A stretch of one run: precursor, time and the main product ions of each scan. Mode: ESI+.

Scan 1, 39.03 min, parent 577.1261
major (above 20% of base peak): 559.4386, 221.0353, 355.0975, 281.0816, 415.0448, 558.5649, 265.1976, 489.1431, 560.4921. minor (below 20%): 517.4249, 531.4714, 541.5106, 385.4707, 151.1037, 239.2605, 503.3759, 483.4023, 533.4650, 473.3589, 123.0705, 329.3694, 321.2989, 522.3710, 371.2530, 518.6659, 519.3674, 281.8691, 206.9590.

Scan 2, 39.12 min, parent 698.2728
major (above 20% of base peak): 680.5718, 600.5908, 639.4353, 364.3292, 653.4823, 635.2856, 369.1021, 335.3703, 681.5135. minor (below 20%): 295.0241, 221.1460, 677.2833, 617.0317, 640.6290, 347.2741, 525.3904, 298.2762, 679.4866, 368.3412, 195.1235, 609.3658, 508.3255, 592.2270, 495.5128, 666.4697, 489.3786, 351.3419, 409.4009.

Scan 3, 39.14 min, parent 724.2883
major (above 20% of base peak): 706.4425, 364.2729, 365.2355, 679.5300, 665.5618, 361.2804, 626.6071, 707.5420, 539.4409. minor (below 20%): 360.2524, 583.5985, 643.6263, 386.2916, 390.3448, 637.4105, 661.7465, 678.7360, 664.2189, 412.3920, 594.6256, 477.3071, 666.4132, 541.6440, 503.4879, 341.3029, 689.5941, 613.5160, 543.6874.

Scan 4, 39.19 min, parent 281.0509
major (above 20% of base peak): 281.0513. minor (below 20%): 265.0197, 266.9996, 221.1404, 104.9923, 179.0933.

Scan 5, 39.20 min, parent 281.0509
major (above 20% of base peak): 263.2050, 245.1818. minor (below 20%): 223.2064, 235.1564, 221.0706, 239.1516, 207.1338, 264.2543, 167.1369, 205.2040, 225.1772, 211.1389, 169.0156, 253.2762, 262.2124, 197.1631, 181.0486, 140.9910, 163.2013, 265.9889, 135.0117, 122.0050, 111.1295, 122.9394, 219.0372, 209.1041, 265.0746, 185.1108.

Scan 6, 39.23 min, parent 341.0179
major (above 20% of base peak): 324.7911, 323.1812, 325.9723, 281.2072, 322.3665, 285.2567, 267.1325, 296.1624. minor (below 20%): 299.1827, 109.1093, 295.2774, 123.1206, 252.1370, 283.0672, 139.0915, 263.2298, 122.0214, 211.1772, 239.1406, 111.1365, 147.0651, 205.1280, 257.0829, 300.0292, 280.2530, 151.1958, 165.1934, 305.3233.

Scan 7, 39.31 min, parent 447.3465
major (above 20% of base peak): 431.0544, 289.1214, 141.0852, 307.1805, 85.0843. minor (below 20%): 99.0906, 429.4757, 288.0623, 148.9476, 166.9293, 402.2751, 343.1007, 389.2701, 309.3031.

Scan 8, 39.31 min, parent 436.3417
major (above 20% of base peak): 100.1121, 98.9842, 149.0232. minor (below 20%): 210.9504, 251.0456, 302.3112, 279.7114, 336.6549, 386.3887, 337.3906, 210.8604, 131.1283.

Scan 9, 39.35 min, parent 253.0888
major (above 20% of base peak): 235.1544, 211.0039, 195.0100, 193.1375, 217.2003. minor (below 20%): 197.1412, 196.1734, 211.8995, 175.1002, 236.0276, 147.1309, 177.2287, 123.0602, 121.0013, 137.1171, 169.1025, 185.0692, 225.2341, 109.1336, 163.1255, 181.1043, 183.1416, 199.1183, 193.9467, 141.9592, 141.0318, 179.1371.

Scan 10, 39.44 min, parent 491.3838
major (above 20% of base peak): 446.3468. minor (below 20%): 445.3824, 473.3134, 403.0442, 431.2615, 433.2680, 307.2873, 417.2047, 474.1669, 428.3165, 402.0905, 435.1798.

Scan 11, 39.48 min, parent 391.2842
major (above 20% of base peak): 279.1180, 148.9834, 113.0800, 261.1059. minor (below 20%): 166.9598, 71.0930, 373.3729, 260.2534, 328.2049.

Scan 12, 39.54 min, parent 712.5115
major (above 20% of base peak): 361.1787, 576.5437, 656.5538, 571.5167, 694.4744, 649.3898, 631.5228, 652.5219, 263.2292, 302.2016, 375.3427, 667.4180, 376.0969, 625.5190, 614.5710, 205.1772, 393.2990, 456.3189, 450.4179, 237.1338, 345.8093, 580.4008, 602.3816, 502.5101, 154.9780, 615.4832, 695.3867. minor (below 20%): 301.2798.

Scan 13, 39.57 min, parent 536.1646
major (above 20% of base peak): 299.0620, 281.0513, 149.0449, 415.0367, 344.9765. minor (below 20%): 359.0286, 167.0554, 341.0179, 221.0841, 223.0634, 326.9656, 239.0948, 147.0658, 225.0433, 355.0689.

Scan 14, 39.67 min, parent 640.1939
major (above 20% of base peak): 297.0942, 281.0092, 595.1532, 355.0564, 298.9833, 594.4033. minor (below 20%): 622.6415, 373.0011, 577.4734, 371.1835, 583.3127, 621.7873, 455.4263, 576.7218, 580.9508, 579.9208, 559.6168, 595.7706, 623.5002, 437.2862, 451.3427, 503.3512, 536.3569, 540.5771, 376.9088, 517.5623, 535.3098, 311.3029.

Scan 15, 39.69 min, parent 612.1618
major (above 20% of base peak): 357.0672, 355.0695, 356.0700, 221.0840, 287.0067, 285.0097, 149.0446, 299.0620, 281.0515. minor (below 20%): 402.9840, 301.0593, 223.0805, 239.0947, 283.0473, 241.0915, 286.0094, 420.9933, 222.0856, 300.0616, 266.9981, 417.0391, 401.9844, 167.0551, 346.9768, 268.9935, 151.0418, 397.6655, 571.5554.

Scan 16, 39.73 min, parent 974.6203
major (above 20% of base peak): 957.6249, 732.4652, 887.5193, 888.6490, 465.4185, 889.5359, 911.6843, 855.5985, 578.1360, 614.1776, 675.4429, 606.3141, 893.8101, 834.9458, 861.7069, 816.9147, 856.5625, 922.8069, 830.4618, 627.3294, 748.5480, 854.7321, 915.7605, 914.7494, 520.4158, 817.6447, 366.2597, 828.7223.

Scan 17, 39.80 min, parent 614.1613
major (above 20% of base peak): 597.0805. minor (below 20%): 595.9562, 297.1222, 299.0177, 357.1332, 283.0844, 281.1226, 282.0151, 373.1258, 359.1197, 551.5098, 301.0919, 298.1464, 356.1971, 358.1856, 415.3903, 550.7964, 355.1479, 375.2109, 556.5162, 569.4447, 533.4506, 451.4477, 371.1563, 175.1700, 327.1104, 516.2513, 554.3580.

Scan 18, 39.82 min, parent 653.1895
major (above 20% of base peak): 447.2492, 635.5905, 468.4639, 595.5002, 590.6044, 636.5997, 593.3911, 341.2184, 579.5656. minor (below 20%): 634.5363, 589.6738, 608.5897, 342.3179, 521.7214, 353.2563, 369.2083, 607.4995, 391.1338, 637.3714, 351.1141, 577.4800, 467.2240, 618.5636, 572.6912, 195.0950, 565.4841, 597.4354, 623.4564.

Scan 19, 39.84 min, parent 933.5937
major (above 20% of base peak): 873.6960, 673.6536, 915.6681, 504.5968, 916.4832, 628.6169, 859.5253, 887.8829, 889.7133, 627.7836, 814.6296, 677.4413, 846.5573, 664.8903, 615.7312, 655.6021, 781.5659, 831.8511, 750.7267, 722.3125, 730.8041, 835.7123, 860.1409, 853.4711, 815.8605, 803.5677. minor (below 20%): 629.7185, 809.5597.

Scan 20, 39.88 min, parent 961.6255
major (above 20% of base peak): 903.5642, 577.3912, 640.4606. minor (below 20%): 842.4375, 564.4489, 943.7797, 579.3572, 596.3429, 786.6367, 578.4179, 279.0891, 799.5858, 362.1867, 595.4685, 562.3449, 217.1658, 898.5646, 261.1863, 797.3088, 741.6495, 925.5708, 904.6643, 697.6354, 706.6792, 303.1925, 563.5409, 260.2321, 524.2654.

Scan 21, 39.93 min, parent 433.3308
major (above 20% of base peak): 289.0343, 275.0261, 141.0533, 127.0759, 85.1026. minor (below 20%): 148.9434, 307.1237, 293.0921, 320.8805, 322.8655.

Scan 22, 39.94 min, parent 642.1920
major (above 20% of base peak): 593.2227, 597.1689, 281.0719, 297.0210, 298.9801, 371.1015, 355.0492, 283.0742, 596.5222, 223.0630, 298.0625, 282.0511, 624.3376, 357.0468. minor (below 20%): 445.1731, 301.0626, 579.3301, 607.3086, 373.0536, 375.1429, 592.0289, 356.0861, 599.3477, 578.4084, 595.4553, 581.8118, 371.9378, 224.0128.

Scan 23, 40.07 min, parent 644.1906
major (above 20% of base peak): 595.1233, 599.1589, 373.0735, 299.0869, 357.1386, 282.9940, 626.4923, 598.2134. minor (below 20%): 581.3724, 355.1345, 301.1275, 371.0201, 281.1267, 625.5161, 356.1454, 447.3251, 377.1065, 300.1099, 545.3556, 282.1492, 627.4302, 446.1903, 284.0557, 298.1006, 609.2699, 445.2572, 580.4779, 372.1836.

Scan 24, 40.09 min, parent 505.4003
major (above 20% of base peak): 487.5047, 460.2946, 489.1803, 283.0753, 447.3930, 488.4696, 281.0862. minor (below 20%): 417.2293, 442.4128, 469.3674, 445.4117, 343.0636, 461.4569, 282.0776, 431.3026, 333.3877, 221.1075, 446.7014, 496.9492, 470.5195, 386.3943, 443.5306, 415.2829, 459.2861, 206.1674, 394.6888, 377.4023, 299.1863.

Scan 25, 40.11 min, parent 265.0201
major (above 20% of base peak): 247.2057. minor (below 20%): 229.2284, 167.2178, 177.1153, 205.1862, 123.1499, 165.2122, 149.1436, 207.2008, 223.1885, 159.2003, 219.1347, 139.0202, 237.2734, 189.1487, 191.1199, 101.1399, 204.2538, 137.1686, 135.1600, 195.2439, 248.0333, 155.1156, 130.0470, 121.0574, 157.1439, 131.1483, 99.1004.

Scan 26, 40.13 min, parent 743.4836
major (above 20% of base peak): 194.9425, 571.5244, 549.5392. minor (below 20%): 589.5690, 487.2791, 725.5989, 550.2571, 413.3184, 176.9643.

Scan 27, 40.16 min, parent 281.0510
major (above 20% of base peak): 263.2320, 235.2357. minor (below 20%): 264.2175, 239.1928, 206.2177, 207.0978, 139.0583, 236.2102, 104.9830, 197.2096, 225.1617, 169.1150, 149.0137, 165.1792, 221.1738, 237.1742, 181.0976, 211.2381, 153.0579, 91.1277, 262.2099, 117.0962, 159.1403, 246.2666, 217.2455, 155.0538, 203.1319, 193.1731.

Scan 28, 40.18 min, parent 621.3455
major (above 20% of base peak): 621.3399, 415.1565. minor (below 20%): 565.2822, 225.0039, 337.1459, 239.0003, 229.0364, 416.1779, 509.1978, 161.0093, 281.1006, 295.0772, 603.5370, 351.1606, 335.1157, 433.2287, 172.9465.

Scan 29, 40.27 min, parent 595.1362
major (above 20% of base peak): 577.4479, 576.4717, 550.5967. minor (below 20%): 355.1654, 184.0732, 532.5323, 578.1431, 356.0501, 488.0525, 549.6232, 195.0155, 578.7820, 537.4948, 281.1284, 519.3055, 531.7883, 457.4686, 415.2077, 558.9346, 497.4732, 535.7849, 197.1918, 351.1566, 377.3713, 539.3900, 559.6045, 367.3080, 534.5516.

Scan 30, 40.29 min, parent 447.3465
major (above 20% of base peak): 307.1901, 141.0554, 289.0736. minor (below 20%): 85.1191, 99.1100, 167.0153, 149.0398, 431.1349.

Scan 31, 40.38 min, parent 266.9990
major (above 20% of base peak): 249.1398, 211.0426. minor (below 20%): 231.2010, 221.2592, 169.0995, 207.1523, 239.1563, 209.1559, 195.1241, 225.1486, 191.1487, 139.0581, 166.0874, 155.0052, 203.1033, 193.0532, 121.0815, 127.1288, 185.1861, 165.0830, 223.2308, 208.2677, 212.1149, 173.0571, 167.1149, 111.0848, 95.0888.

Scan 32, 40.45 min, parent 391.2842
major (above 20% of base peak): 279.0824, 148.9316, 113.0683, 261.0482, 166.9817. minor (below 20%): 71.0960, 373.3326, 279.8275, 259.8797, 346.3952.

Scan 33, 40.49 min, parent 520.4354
major (above 20% of base peak): 475.2898, 502.3835, 503.3264, 430.1251, 504.2004, 505.2592. minor (below 20%): 476.2926, 457.1896, 390.3282, 285.2757, 461.3172, 423.1510, 484.9489, 460.2374, 429.2153, 419.4266, 281.2860, 462.3165, 157.0228, 413.2394, 155.1506, 511.7639, 213.0945, 356.0356, 416.1548, 267.1377, 211.1486, 311.2154.

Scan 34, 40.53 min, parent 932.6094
major (above 20% of base peak): 627.5237, 672.5447, 914.5255, 599.4996, 626.5376. minor (below 20%): 282.9143, 625.6893, 872.3070, 690.7964, 874.5624, 688.3652, 802.7411, 847.7278, 896.6418, 729.6226, 915.4854, 668.6840, 786.8893, 595.5509, 869.6262, 511.1951, 870.5834, 570.3582, 766.5658, 789.6681, 621.1774, 583.3467, 417.6954.

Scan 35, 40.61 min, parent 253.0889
major (above 20% of base peak): 235.1264, 210.9462, 194.9773. minor (below 20%): 217.1293, 193.0190, 207.0639, 168.9828, 197.0056, 151.1243, 225.2107, 235.8702, 135.0122, 179.1504, 177.0800, 217.7579, 210.1230, 174.9938, 82.9745, 155.1983, 95.0866, 149.0941.

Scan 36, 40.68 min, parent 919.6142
major (above 20% of base peak): 901.5571, 303.0060, 832.3409, 845.4052, 648.4473, 633.4208, 607.4181, 704.3445, 683.3903, 659.5116, 559.1135, 681.4471, 765.4943, 634.5732, 606.6495. minor (below 20%): 801.8416, 635.4655, 861.8870, 577.5129, 834.3256, 787.3566, 451.2995, 783.7065, 701.5518, 819.6079, 624.4481, 884.5917, 663.2808.

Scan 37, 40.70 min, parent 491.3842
major (above 20% of base peak): 446.3205. minor (below 20%): 473.4495, 445.3117, 403.1897, 431.2738, 428.3461, 417.2921.

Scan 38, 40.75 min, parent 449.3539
major (above 20% of base peak): 309.1571, 141.0576, 308.1389, 142.0798, 290.1432, 291.1196, 431.3433, 85.0679, 307.1462, 313.2034, 289.0660. minor (below 20%): 99.0672, 143.1413, 404.2144, 393.1031, 433.0953, 83.0735, 391.3871, 168.0247, 148.9109, 167.1706, 150.0339, 386.3963, 140.1668, 432.2448, 337.1801, 193.0128, 403.2974.

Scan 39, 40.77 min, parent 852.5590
major (above 20% of base peak): 667.6482, 767.5421, 834.6333, 794.5245, 765.5315. minor (below 20%): 711.6240, 835.5768, 792.6509, 751.5054, 776.6462, 576.3143, 549.6097, 820.7349, 653.6761, 816.5814, 651.6246, 771.6080, 519.2714, 623.6472, 719.3763, 680.5398, 791.9569, 588.6720, 766.7024, 793.4956, 566.8757, 743.5941, 809.5170.

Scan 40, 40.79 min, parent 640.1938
major (above 20% of base peak): 297.0491, 595.2025, 281.0334, 355.1035, 299.0526, 594.5481, 373.1400. minor (below 20%): 577.5757, 371.1465, 622.3619, 455.3644, 623.5070, 541.3884, 479.4289, 621.6162, 579.6696, 581.8166, 311.3734, 559.5399, 576.6357, 527.4459, 583.3947, 603.4840, 497.5427, 327.2617, 522.3894, 195.1066, 604.6942.

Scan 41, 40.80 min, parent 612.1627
major (above 20% of base peak): 355.0695, 299.0617, 281.0510, 223.0635. minor (below 20%): 225.0429, 357.0678, 285.0099, 297.0819, 356.0702, 221.0822, 149.0446, 287.0102, 549.4606, 262.1018, 342.0099, 606.5965, 346.9248, 162.0259, 275.7786, 386.0291, 146.0468, 146.1703, 211.7886, 221.2159.

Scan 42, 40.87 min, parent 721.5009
major (above 20% of base peak): 184.0488, 703.5527, 595.5494, 578.5475, 661.4288, 704.6046, 549.4562, 623.5585, 622.4436, 663.6681, 633.4572, 495.9259, 658.7396. minor (below 20%): 685.6960, 642.5485, 597.5789, 577.5304, 536.5152, 194.9740, 237.1430, 567.6261, 403.1834, 533.4233, 624.9755, 295.1795, 333.1843, 255.1542, 629.3810.

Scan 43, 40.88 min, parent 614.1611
major (above 20% of base peak): 357.0676, 299.0616, 355.0701, 301.0594, 281.0514, 223.0636, 283.0487, 356.0712, 300.0623, 282.0515, 225.0473. minor (below 20%): 224.0639, 285.0090, 226.0458, 287.0063, 275.0800, 180.1349, 499.5891, 141.8670, 408.7834, 100.1118, 259.0582.

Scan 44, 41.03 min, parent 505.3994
major (above 20% of base peak): 487.3827, 488.2381, 283.1316, 281.1045, 460.3817, 442.1290, 406.3874, 375.2167, 137.0624. minor (below 20%): 469.3487, 343.0838, 461.3407, 417.1306, 317.3415, 223.1729, 282.0801, 489.2263, 393.2613, 445.3237, 179.0670, 241.2108, 339.2809, 420.3152, 473.7590, 211.2072, 221.2726, 359.2889, 345.3029.

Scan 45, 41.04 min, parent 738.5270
major (above 20% of base peak): 720.5559, 675.6188, 693.6351, 678.5771, 553.4818, 597.6770, 375.3285, 364.2711, 647.4474, 657.2764, 575.5151, 482.2453, 679.6046, 719.3951, 255.3145, 552.5370, 566.6041, 421.2835. minor (below 20%): 697.5850, 662.3651, 475.4340, 215.2092, 184.0664, 378.2178, 481.5350, 680.7368, 522.8973, 548.1409.

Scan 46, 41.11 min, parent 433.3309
major (above 20% of base peak): 275.0840, 289.1393, 141.0570, 148.9802, 127.1034, 85.1142. minor (below 20%): 307.2156, 293.1538, 99.0846, 320.9610, 322.9345, 415.4677, 319.0809.

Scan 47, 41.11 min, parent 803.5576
major (above 20% of base peak): 184.0730, 219.1737, 220.1772. minor (below 20%): 185.0778, 282.7852, 359.9976, 311.3636, 221.1808, 545.1509, 433.8986, 740.9027, 168.0287.

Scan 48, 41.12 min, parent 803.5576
major (above 20% of base peak): 219.1178, 220.0815, 786.5327. minor (below 20%): 221.0924, 785.8350, 618.4821, 730.4478, 785.0878, 203.0593, 561.4147, 729.4917, 204.0919, 728.0796, 505.1908, 449.2366, 617.4879, 562.3645.

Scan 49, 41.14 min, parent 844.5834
major (above 20% of base peak): 659.6350. minor (below 20%): 826.5881, 339.3330, 363.3120, 788.4359, 649.6918, 672.7106, 781.6436, 785.5885, 486.3126, 786.7078, 757.6125, 626.6339, 184.0408, 627.5255, 784.5807, 365.3902, 799.7216, 704.6277, 827.6144, 809.9602, 657.6317, 660.7311, 600.5427, 603.5067.

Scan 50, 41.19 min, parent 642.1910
major (above 20% of base peak): 593.1419, 355.1569, 194.9912, 371.1571, 597.5636, 445.2089, 579.2694, 299.1051, 624.4272, 281.0807, 283.0115, 373.1323, 623.6925. minor (below 20%): 625.6652, 607.3726, 543.3253, 223.1727, 561.9988, 372.0107, 582.1808, 596.9346, 561.3641, 577.2881, 281.9862, 298.0838, 196.0442, 449.7174, 357.1035.

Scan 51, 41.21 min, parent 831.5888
major (above 20% of base peak): 219.1741, 220.1773, 184.0731. minor (below 20%): 221.1806, 447.3388, 207.9986, 283.0183, 376.0040, 343.6568, 420.0979, 283.1652, 162.8709, 443.5353, 92.0944, 93.8947, 390.6740, 226.9960, 448.8872, 520.9592, 284.1546, 174.1674.

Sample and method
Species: Mus musculus
Mass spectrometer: LTQ Orbitrap Velos Pro
Time: 1 days
Material: lung
Method: lipidomics LC-MS/MS positive mode, LTQ Orbitrap Velos Pro
Title: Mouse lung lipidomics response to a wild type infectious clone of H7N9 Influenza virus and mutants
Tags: omics, lipidomics, H7N9
